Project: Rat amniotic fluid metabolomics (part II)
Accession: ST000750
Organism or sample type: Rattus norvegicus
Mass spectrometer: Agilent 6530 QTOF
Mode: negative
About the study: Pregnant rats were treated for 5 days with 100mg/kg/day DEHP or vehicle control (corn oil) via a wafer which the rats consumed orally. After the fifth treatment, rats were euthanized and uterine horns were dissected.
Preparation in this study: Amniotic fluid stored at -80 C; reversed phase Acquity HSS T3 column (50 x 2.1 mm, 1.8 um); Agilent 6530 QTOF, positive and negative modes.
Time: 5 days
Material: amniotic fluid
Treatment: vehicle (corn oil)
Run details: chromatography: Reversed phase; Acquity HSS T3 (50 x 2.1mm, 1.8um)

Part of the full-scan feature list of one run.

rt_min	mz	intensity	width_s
24.13	193.856	1.5e3	6
24.13	489.214	1.2e3	42
24.14	482.877	1.1e3	13
24.16	546.172	1.2e3	5
24.16	763.553	1.1e3	5
24.16	544.177	1.1e3	4
24.16	556.202	9.4e2	5
24.16	578.195	9.3e2	3
24.17	841.568	1.4e3	4
24.17	554.203	1.2e3	4
24.18	233.861	9.9e2	9
24.19	365.343	2.0e3	4
24.19	232.918	1.4e3	9
24.19	134.887	4.6e3	11
24.19	179.842	1.2e3	14
24.20	215.870	1.2e3	11
24.20	269.839	1.0e3	16
24.22	128.880	2.0e3	37
24.22	906.502	2.0e3	7
24.22	912.520	1.8e3	8
24.22	834.507	1.6e3	6
24.22	193.857	1.4e3	11
24.22	187.875	1.1e3	20
24.22	219.951	9.0e2	5
24.23	766.516	4.7e3	6
24.23	169.833	1.0e3	20
24.23	862.493	9.0e2	6
24.24	207.924	2.7e3	20
24.24	974.490	1.7e3	6
24.24	381.259	1.1e3	17
24.24	369.239	1.1e3	21
24.24	739.552	3.4e3	4
24.24	348.949	1.4e3	6
24.24	835.521	1.2e3	6
24.24	807.539	1.1e3	5
24.25	817.570	3.3e3	4
24.25	138.895	3.3e3	34
24.25	102.939	3.1e3	20
24.25	885.548	2.7e3	18
24.25	879.539	1.5e3	4
24.25	947.524	1.4e3	4
24.25	763.520	1.2e3	3
24.26	348.953	1.5e3	4
24.27	102.933	3.4e3	5
24.27	619.288	1.9e3	37
24.27	226.977	9.0e2	4
24.28	918.546	2.2e3	4
24.28	840.531	1.9e3	4
24.28	980.510	1.7e3	8
24.28	393.143	9.7e2	2
24.29	134.885	3.8e3	5
24.29	761.581	2.7e3	5
24.29	840.536	1.6e3	5
24.29	986.535	9.1e2	5
24.29	546.170	1.4e3	4
24.29	554.202	1.4e3	3
24.29	544.172	1.1e3	3
24.30	191.862	1.5e3	20
24.31	369.239	1.1e3	11
24.32	284.268	1.6e3	24
24.32	209.921	1.1e3	20
24.33	738.509	2.7e3	4
24.33	171.138	2.1e3	36
24.33	184.898	1.7e3	29
24.33	456.218	1.6e3	13
24.33	381.261	1.2e3	19
24.34	391.288	1.9e3	24
24.34	403.164	1.8e3	14
24.34	819.534	1.5e3	5
24.34	946.488	1.0e3	6
24.34	393.145	9.7e2	2
24.34	353.340	9.6e2	2
24.34	338.908	9.5e2	15
24.34	956.517	4.5e3	5
24.34	962.534	3.8e3	5
24.34	884.519	2.4e3	4
24.34	912.509	1.5e3	4
24.34	232.923	1.1e3	3
24.34	376.925	1.0e3	15
24.35	173.958	4.3e3	24
24.35	952.504	1.2e3	6
24.35	431.194	9.6e2	13
24.36	321.220	2.1e3	12
24.36	886.537	1.6e3	5
24.36	221.902	1.3e3	22
24.36	219.954	9.8e2	10
24.37	428.187	3.0e3	13
24.37	858.540	1.2e3	5
24.37	193.942	1.1e3	25
24.38	344.094	1.2e3	13
24.38	840.580	1.0e3	4
24.38	661.369	1.0e3	4
24.38	393.151	9.4e2	4
24.39	227.201	2.7e3	37
24.39	180.973	1.3e3	59
24.39	876.572	1.2e3	7
24.39	788.523	1.1e3	4
24.39	775.595	1.1e3	5
24.39	362.945	2.8e3	20
24.39	932.518	2.6e3	5
24.39	860.524	2.1e3	5
24.39	938.534	2.1e3	6
24.39	849.613	1.7e3	5
24.39	256.236	1.7e3	38
24.39	850.606	1.4e3	3
24.39	159.979	1.2e3	16
24.39	140.899	1.0e3	5
24.39	928.507	9.8e2	5
24.40	203.972	2.5e3	23
24.40	182.900	2.4e3	38
24.40	348.947	1.4e3	4
24.42	191.861	1.8e3	12
24.42	195.811	1.7e3	12
24.42	368.891	1.1e3	12
24.43	197.808	2.0e3	24
24.43	177.846	9.1e2	7
24.44	134.865	2.9e3	6
24.44	203.886	2.4e3	30
24.44	193.857	1.6e3	10
24.44	166.923	1.6e3	81
24.44	125.873	1.4e3	28
24.44	353.344	1.1e3	4
24.44	140.895	9.1e2	7
24.44	201.889	3.5e3	30
24.44	209.834	1.5e3	31
24.44	217.866	1.1e3	14
24.44	300.902	9.3e2	27
24.45	189.869	9.1e2	27
24.46	764.528	4.0e3	4
24.46	179.841	1.2e3	8
24.46	269.840	1.2e3	10
24.46	832.515	9.3e2	5
24.47	205.840	4.5e3	30
24.47	207.836	4.1e3	30
24.47	199.805	1.0e3	19
24.47	988.551	1.0e3	5
24.47	982.532	9.9e2	4
24.47	838.598	9.2e2	4
24.47	736.550	9.1e2	5
24.48	920.563	2.3e3	5
24.48	842.547	1.8e3	5
24.49	414.889	1.1e3	35
24.49	790.562	1.5e3	6
24.49	278.899	1.2e3	11
24.49	393.156	1.1e3	7
24.50	232.918	1.3e3	13
24.50	594.211	1.2e3	5
24.51	600.244	3.8e3	5
24.51	590.217	3.8e3	5
24.51	586.265	3.4e3	4
24.51	102.953	2.3e3	6
24.51	596.292	2.0e3	4
24.51	140.898	1.1e3	4
24.51	327.183	1.0e3	5
24.52	876.476	1.6e3	4
24.53	473.400	4.4e3	4
24.53	828.575	3.8e3	11
24.53	814.500	3.7e3	4
24.53	130.878	1.9e3	31
24.53	882.487	1.7e3	4
24.53	944.459	1.7e3	5
24.53	519.407	1.3e3	5
24.53	284.265	1.1e3	6
24.53	369.237	1.0e3	3
24.55	231.932	1.4e3	5
24.57	973.542	1.6e3	5
24.58	905.557	2.3e3	5
24.58	911.571	2.0e3	5
24.58	598.498	1.4e3	6
24.58	833.555	1.3e3	5
24.59	861.547	1.4e3	5
24.59	155.866	1.2e3	24
24.59	542.239	2.9e3	6
24.59	172.869	2.9e3	10
24.59	211.918	2.6e3	5
24.59	520.244	1.9e3	4
24.59	528.267	1.2e3	6
24.59	383.186	1.1e3	2
24.59	221.946	9.7e2	6
24.59	518.305	9.1e2	4
24.60	102.935	4.8e3	6
24.60	110.976	4.8e3	4
24.60	906.592	4.8e3	4
24.60	788.975	3.7e3	14
24.60	774.610	3.6e3	2
24.60	434.236	3.6e3	4
24.60	170.870	3.3e3	7
24.60	293.179	2.9e3	6
24.60	500.297	2.4e3	3
24.60	180.900	1.6e3	4
24.60	562.296	1.6e3	3
24.60	483.278	1.6e3	3
24.60	393.168	1.6e3	7
24.60	501.292	1.6e3	3
24.60	838.597	1.5e3	3
24.60	606.202	1.5e3	5
24.60	512.281	1.3e3	4
24.60	529.277	1.2e3	4
24.60	484.276	1.1e3	4
24.60	217.031	1.1e3	3
24.60	213.914	1.0e3	5
24.60	762.564	1.0e3	5
24.60	386.237	1.0e3	3
24.60	411.241	1.0e3	3
24.61	566.249	4.3e3	4
24.61	790.509	3.3e3	3
24.61	670.472	3.1e3	4
24.61	142.929	2.7e3	8
24.61	852.571	2.4e3	4
24.61	215.033	2.2e3	6
24.61	164.837	2.0e3	17
24.61	169.834	1.7e3	5
24.61	169.870	1.5e3	5
24.61	145.032	1.5e3	7
24.61	886.550	1.5e3	18
24.61	410.236	1.4e3	3
24.61	179.899	1.4e3	6
24.61	502.272	1.4e3	2
24.61	126.882	1.3e3	6
24.61	171.830	1.1e3	6
24.61	171.867	1.0e3	5
24.61	489.213	1.0e3	6
24.61	533.263	9.9e2	3
24.62	211.917	2.5e3	8
24.62	544.234	2.5e3	6
24.62	543.242	1.5e3	4
24.62	810.574	1.4e3	5
24.62	620.220	1.1e3	5
24.62	842.557	9.4e2	4
24.63	560.216	2.3e3	6
24.63	165.895	2.1e3	14
24.63	174.867	1.2e3	7
24.63	167.837	1.2e3	5
24.63	608.198	1.1e3	5
24.63	814.595	1.1e3	4
24.63	137.894	1.1e3	5
24.63	808.610	1.1e3	3
24.63	189.921	1.0e3	11
24.64	550.186	4.0e3	6
24.64	149.918	1.5e3	19
24.66	851.629	1.6e3	6
24.66	905.543	9.3e2	4
24.67	914.535	3.7e3	6
24.67	904.522	1.5e3	2
24.67	898.494	1.2e3	5
24.67	837.545	1.2e3	2
24.67	175.959	9.2e2	9
24.68	908.519	4.3e3	5
24.68	982.522	1.4e3	6
24.68	698.911	1.3e3	23
24.69	976.506	3.2e3	6
24.69	915.533	1.8e3	5
24.69	838.527	1.2e3	4
24.69	864.518	1.1e3	5
24.69	429.189	9.5e2	5
24.69	966.481	1.3e3	4
24.69	159.979	1.2e3	3
24.69	586.497	1.2e3	4
24.70	184.898	1.6e3	10
24.70	403.164	1.5e3	27
24.70	194.923	1.3e3	5
24.70	904.512	1.2e3	3
24.71	182.900	2.1e3	20
24.73	140.901	1.1e3	8
24.74	134.889	4.0e3	8
24.74	816.527	1.9e3	5
24.74	310.928	1.8e3	7
24.74	159.977	1.3e3	6
24.74	174.868	1.2e3	8
24.74	896.559	1.1e3	6
24.75	812.582	3.8e3	5
24.75	197.808	2.0e3	8
24.75	878.492	1.0e3	5
24.76	195.811	1.7e3	13
24.76	148.932	1.7e3	8
24.76	130.878	1.6e3	9
24.76	348.948	1.6e3	26
24.76	801.614	1.3e3	5
24.76	880.569	9.7e2	5
24.78	362.945	2.6e3	30
24.79	716.524	1.9e3	5
24.79	231.931	2.8e3	28
24.79	215.871	1.1e3	14
24.80	391.288	2.5e3	15
24.80	863.545	1.8e3	7
24.80	540.314	1.3e3	4
24.80	429.189	1.1e3	9
24.81	864.539	1.7e3	7
24.81	211.917	1.7e3	12
24.81	219.955	1.0e3	7
24.81	215.958	1.0e3	6
24.81	434.233	9.6e2	18
24.82	940.550	4.3e3	7
24.82	890.522	1.8e3	6
24.82	924.512	1.4e3	6
24.83	173.958	4.8e3	29
24.83	862.537	3.3e3	6
24.83	227.201	2.5e3	46
24.83	456.218	1.6e3	11
24.83	930.525	1.5e3	7
24.83	992.496	1.4e3	7
24.83	400.158	1.2e3	9
24.83	171.948	1.1e3	4
24.84	203.972	2.9e3	28
24.84	855.591	1.1e3	9
24.84	187.941	9.7e2	8
24.84	207.923	2.9e3	33
24.84	215.957	1.0e3	8
24.85	209.921	1.2e3	31
24.86	192.928	3.6e3	33
24.86	193.942	1.2e3	31
24.86	233.861	9.5e2	20
24.87	777.612	4.6e3	5
24.87	148.933	1.6e3	10
24.87	327.188	1.3e3	4
24.87	381.259	1.2e3	32
24.87	845.599	1.1e3	5
24.88	171.139	2.2e3	33
24.88	790.540	2.2e3	4
24.88	174.869	1.1e3	9
24.88	767.577	1.0e3	5
24.88	907.580	1.0e3	5
24.89	828.592	1.0e3	7
24.89	827.628	1.0e3	5
24.89	838.597	3.7e3	5
24.89	138.895	3.4e3	50
24.89	199.804	1.0e3	9
24.89	140.899	1.0e3	10
24.89	269.838	9.3e2	10
24.90	748.528	2.1e3	5
24.90	946.583	1.7e3	5
24.90	906.580	1.0e3	4
24.90	338.908	9.4e2	9
24.91	215.869	1.1e3	11
24.91	868.566	1.1e3	7
24.91	179.841	1.0e3	5
24.92	102.934	2.9e3	8
24.92	102.953	2.3e3	7
24.92	203.886	2.2e3	74
24.92	135.901	1.2e3	27
24.93	195.814	1.6e3	5
24.93	135.899	1.0e3	7
24.94	742.538	1.5e3	5
24.94	352.918	1.9e3	20
24.94	184.898	1.6e3	14
24.95	348.956	1.3e3	5
24.95	327.187	1.2e3	28
24.97	369.238	1.1e3	24
24.97	896.496	1.0e3	5
24.98	428.187	3.2e3	10
24.98	379.268	2.4e3	30
24.98	834.529	2.0e3	5
24.98	896.502	9.1e2	4
24.99	902.515	1.1e3	4
24.99	912.551	2.7e3	6
24.99	940.537	2.0e3	7
25.00	990.567	3.9e3	6
25.00	980.533	1.4e3	7
25.00	974.524	1.3e3	5
25.00	284.267	1.3e3	32
25.01	581.528	1.1e3	4
25.02	175.959	1.0e3	14
25.03	218.954	2.5e3	31
25.03	667.471	1.4e3	4
25.03	344.092	1.0e3	19
25.03	393.157	9.0e2	4
25.04	800.626	4.4e3	4
25.04	790.596	4.3e3	4
25.04	886.566	2.2e3	6
25.04	256.236	2.0e3	35
25.04	571.496	1.8e3	5
25.04	393.150	9.9e2	7
25.04	967.005	9.9e2	85
25.04	221.902	1.3e3	29
25.05	148.936	1.4e3	3
25.05	967.568	1.1e3	7
25.06	696.489	3.0e3	4
25.07	960.548	2.7e3	6
25.07	888.556	1.6e3	6
25.07	853.644	1.6e3	8
25.07	194.925	1.5e3	31
25.08	820.564	4.7e3	5
25.08	966.565	2.4e3	6
25.08	916.538	1.0e3	6
25.09	956.533	1.0e3	7
25.10	381.374	1.7e3	4
25.11	167.837	9.8e2	9
25.12	149.921	1.3e3	6
25.12	175.958	1.1e3	5
25.12	269.839	1.1e3	14
25.13	508.880	9.1e2	9
25.14	880.606	1.6e3	5
25.14	248.964	2.3e3	114
25.14	174.869	1.3e3	24
25.14	215.871	9.6e2	16
25.15	195.812	1.4e3	17
25.15	148.930	1.1e3	7
25.15	754.550	9.4e2	5
25.15	699.473	9.2e2	5
25.16	750.544	4.2e3	5
